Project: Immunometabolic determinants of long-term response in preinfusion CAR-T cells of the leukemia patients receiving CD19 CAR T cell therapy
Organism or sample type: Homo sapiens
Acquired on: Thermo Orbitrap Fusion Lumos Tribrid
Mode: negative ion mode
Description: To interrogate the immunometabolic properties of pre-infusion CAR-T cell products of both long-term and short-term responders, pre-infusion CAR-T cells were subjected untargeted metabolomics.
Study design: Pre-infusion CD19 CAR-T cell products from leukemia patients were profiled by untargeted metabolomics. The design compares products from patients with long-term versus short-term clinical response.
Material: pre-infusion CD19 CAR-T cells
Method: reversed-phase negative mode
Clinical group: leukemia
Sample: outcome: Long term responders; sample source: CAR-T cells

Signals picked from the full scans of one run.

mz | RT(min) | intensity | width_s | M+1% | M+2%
202.0518 | 6.50 | 1.3e5 | 4 | - | -
202.0613 | 6.51 | 3.0e5 | 4 | - | -
202.0992 | 6.51 | 1.9e5 | 6 | - | -
158.9789 | 6.57 | 8.1e4 | 18 | - | -
174.9564 | 6.58 | 3.5e5 | 18 | - | -
192.9900 | 6.58 | 3.3e5 | 27 | - | -
241.0107 | 6.58 | 1.6e5 | 21 | - | -
363.0291 | 6.58 | 6.7e4 | 33 | - | -
207.0660 | 6.60 | 5.5e4 | 3 | - | -
202.1025 | 6.61 | 8.3e4 | 5 | - | -
248.9606 | 6.61 | 7.5e4 | 15 | - | -
202.0434 | 6.61 | 6.4e4 | 5 | - | -
202.1120 | 6.61 | 6.3e4 | 7 | - | -
394.8910 | 6.61 | 5.8e4 | 18 | - | -
180.9737 | 6.61 | 5.7e4 | 19 | - | -
233.1548 | 6.61 | 5.7e4 | 337 | - | -
129.9760 | 6.62 | 6.5e4 | 18 | - | -
122.0250 | 6.63 | 1.0e5 | 21 | - | -
198.9839 | 6.63 | 5.6e4 | 38 | - | -
276.9921 | 6.64 | 2.5e5 | 24 | - | -
186.9992 | 6.64 | 1.7e5 | 28 | - | -
218.9884 | 6.64 | 1.5e5 | 19 | - | -
202.0551 | 6.64 | 1.3e5 | 3 | - | -
207.0049 | 6.64 | 8.3e4 | 22 | - | -
185.0034 | 6.64 | 7.2e4 | 35 | - | -
112.9994 | 6.65 | 2.2e5 | 23 | - | -
223.0200 | 6.66 | 8.4e4 | 33 | - | -
202.0931 | 6.67 | 3.2e5 | 13 | - | -
146.9662 | 6.67 | 2.6e5 | 18 | - | -
205.0086 | 6.67 | 1.4e5 | 24 | - | -
202.4754 | 6.67 | 1.2e5 | 13 | - | -
166.9931 | 6.67 | 5.1e4 | 23 | - | -
202.0963 | 6.68 | 1.8e5 | 13 | - | -
202.1086 | 6.68 | 5.3e4 | 5 | - | -
381.0196 | 6.69 | 1.1e5 | 32 | - | -
164.9972 | 6.69 | 1.1e5 | 21 | - | -
243.0069 | 6.69 | 9.1e4 | 17 | - | -
287.0328 | 6.69 | 7.9e4 | 19 | - | -
201.0001 | 6.69 | 7.2e4 | 17 | - | -
202.0994 | 6.70 | 1.6e5 | 6 | - | -
202.0486 | 6.70 | 6.0e4 | 6 | - | -
173.1187 | 6.71 | 1.0e5 | 3 | - | -
169.0086 | 6.71 | 6.8e4 | 35 | - | -
303.0276 | 6.71 | 6.7e4 | 19 | - | -
202.0578 | 6.72 | 1.9e5 | 7 | - | -
305.0235 | 6.72 | 1.7e5 | 23 | - | -
142.9928 | 6.72 | 7.6e4 | 22 | - | -
129.0196 | 6.72 | 7.5e4 | 21 | - | -
231.0065 | 6.73 | 1.6e5 | 12 | - | -
201.6816 | 6.73 | 8.9e4 | 8 | - | -
237.1109 | 6.73 | 8.4e4 | 2 | - | -
211.0976 | 6.73 | 6.6e4 | 8 | - | -
395.0351 | 6.73 | 6.5e4 | 18 | - | -
227.0131 | 6.73 | 5.4e4 | 26 | - | -
202.0526 | 6.74 | 1.1e5 | 4 | - | -
152.0356 | 6.75 | 3.2e5 | 6 | - | -
202.4724 | 6.75 | 1.1e5 | 6 | - | -
271.0210 | 6.75 | 5.9e4 | 21 | - | -
167.1080 | 6.77 | 6.7e4 | 4 | - | -
176.9981 | 6.78 | 2.1e5 | 10 | - | -
808.3123 | 6.78 | 9.4e4 | 20 | - | -
233.0045 | 6.78 | 8.8e4 | 45 | - | -
253.0107 | 6.78 | 8.3e4 | 20 | - | -
183.0050 | 6.78 | 7.9e4 | 6 | - | -
409.0145 | 6.78 | 6.0e4 | 20 | - | -
210.9826 | 6.78 | 5.6e4 | 18 | - | -
427.0415 | 6.78 | 5.5e4 | 14 | - | -
247.0010 | 6.79 | 3.9e5 | 13 | 7 | -
208.9840 | 6.79 | 2.2e5 | 10 | - | -
152.9971 | 6.79 | 1.7e5 | 5 | - | -
230.9888 | 6.79 | 1.7e5 | 15 | - | -
220.9846 | 6.79 | 1.6e5 | 14 | - | -
274.9961 | 6.79 | 1.5e5 | 22 | - | -
209.0035 | 6.79 | 1.2e5 | 12 | - | -
154.9929 | 6.79 | 1.2e5 | 20 | - | -
116.9960 | 6.79 | 1.2e5 | 23 | - | -
201.6856 | 6.79 | 1.1e5 | 4 | - | -
159.1029 | 6.79 | 1.1e5 | 3 | - | -
315.0277 | 6.79 | 8.4e4 | 23 | - | -
236.0964 | 6.79 | 7.8e4 | 3 | - | -
221.0043 | 6.79 | 7.7e4 | 46 | - | -
261.0166 | 6.79 | 7.3e4 | 9 | - | -
132.9909 | 6.79 | 6.9e4 | 31 | - | -
128.9969 | 6.79 | 6.0e4 | 19 | - | -
419.0172 | 6.79 | 5.7e4 | 16 | - | -
216.9930 | 6.83 | 7.2e4 | 24 | - | -
152.9972 | 6.84 | 2.1e5 | 8 | - | -
213.0152 | 6.84 | 8.6e4 | 5 | - | -
242.1765 | 6.87 | 3.7e5 | 3 | 14 | -
116.9287 | 6.87 | 2.2e5 | 11 | - | -
106.0412 | 6.87 | 1.0e5 | 2 | - | -
202.0530 | 6.90 | 7.6e4 | 3 | - | -
202.1122 | 6.90 | 5.4e4 | 4 | - | -
152.0357 | 6.93 | 2.3e5 | 5 | 9 | -
202.0612 | 7.00 | 2.3e5 | 4 | - | -
279.0076 | 7.01 | 3.6e5 | 6 | - | -
202.4762 | 7.04 | 8.9e4 | 3 | - | -
202.0517 | 7.04 | 6.4e4 | 6 | - | -
145.0085 | 7.04 | 5.0e4 | 6 | - | -
202.0432 | 7.06 | 7.4e4 | 8 | - | -
